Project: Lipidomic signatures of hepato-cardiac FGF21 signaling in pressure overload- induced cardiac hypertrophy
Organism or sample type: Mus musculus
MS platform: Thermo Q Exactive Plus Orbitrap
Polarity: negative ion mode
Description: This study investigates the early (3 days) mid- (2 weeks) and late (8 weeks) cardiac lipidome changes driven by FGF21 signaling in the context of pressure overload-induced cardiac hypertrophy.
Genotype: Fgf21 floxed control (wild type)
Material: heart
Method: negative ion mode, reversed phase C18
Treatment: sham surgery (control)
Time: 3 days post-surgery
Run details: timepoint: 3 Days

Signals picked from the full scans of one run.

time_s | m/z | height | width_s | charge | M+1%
322 | 433.0484 | 7.4e4 | 44 | - | -
322 | 441.0371 | 7.3e4 | 9 | - | -
322 | 493.0127 | 6.6e4 | 42 | - | -
322 | 703.0414 | 6.6e4 | 7 | - | -
322 | 812.5149 | 3.1e5 | 8 | - | -
322 | 864.5326 | 2.1e5 | 12 | - | -
322 | 835.5262 | 1.2e5 | 7 | - | -
322 | 485.0247 | 8.2e4 | 28 | - | -
322 | 525.0190 | 7.9e4 | 74 | - | -
322 | 627.0291 | 7.4e4 | 54 | - | -
322 | 331.0219 | 7.3e4 | 14 | - | -
322 | 263.0150 | 6.7e4 | 33 | - | -
323 | 245.0040 | 1.0e5 | 6 | - | -
323 | 860.4189 | 1.0e5 | 7 | - | -
323 | 500.9998 | 7.7e4 | 16 | - | -
323 | 429.0173 | 6.9e4 | 29 | - | -
323 | 819.5194 | 6.5e4 | 7 | - | -
323 | 391.0023 | 1.1e5 | 31 | - | -
323 | 353.0245 | 1.0e5 | 15 | - | -
323 | 483.0454 | 8.3e4 | 68 | - | -
323 | 583.0397 | 8.0e4 | 84 | - | -
323 | 657.0566 | 7.5e4 | 65 | - | -
323 | 493.0498 | 6.8e4 | 43 | - | -
323 | 481.0300 | 6.7e4 | 36 | - | -
324 | 909.4219 | 2.0e5 | 9 | 1 | 55
324 | 487.0205 | 9.9e4 | 29 | - | -
324 | 990.5440 | 8.3e4 | 15 | - | -
324 | 547.0584 | 8.1e4 | 71 | - | -
324 | 575.0345 | 7.2e4 | 21 | - | -
324 | 637.0500 | 7.0e4 | 19 | - | -
324 | 271.0211 | 6.8e4 | 38 | - | -
324 | 517.0114 | 6.6e4 | 14 | - | -
325 | 942.5490 | 2.1e5 | 17 | - | -
325 | 241.0102 | 1.9e5 | 65 | - | -
325 | 300.9919 | 1.2e5 | 25 | - | -
325 | 186.9978 | 1.2e5 | 61 | - | -
325 | 891.5506 | 9.7e4 | 14 | - | -
325 | 252.9905 | 9.4e4 | 58 | - | -
325 | 295.0013 | 8.5e4 | 52 | - | -
325 | 593.0437 | 8.4e4 | 100 | - | -
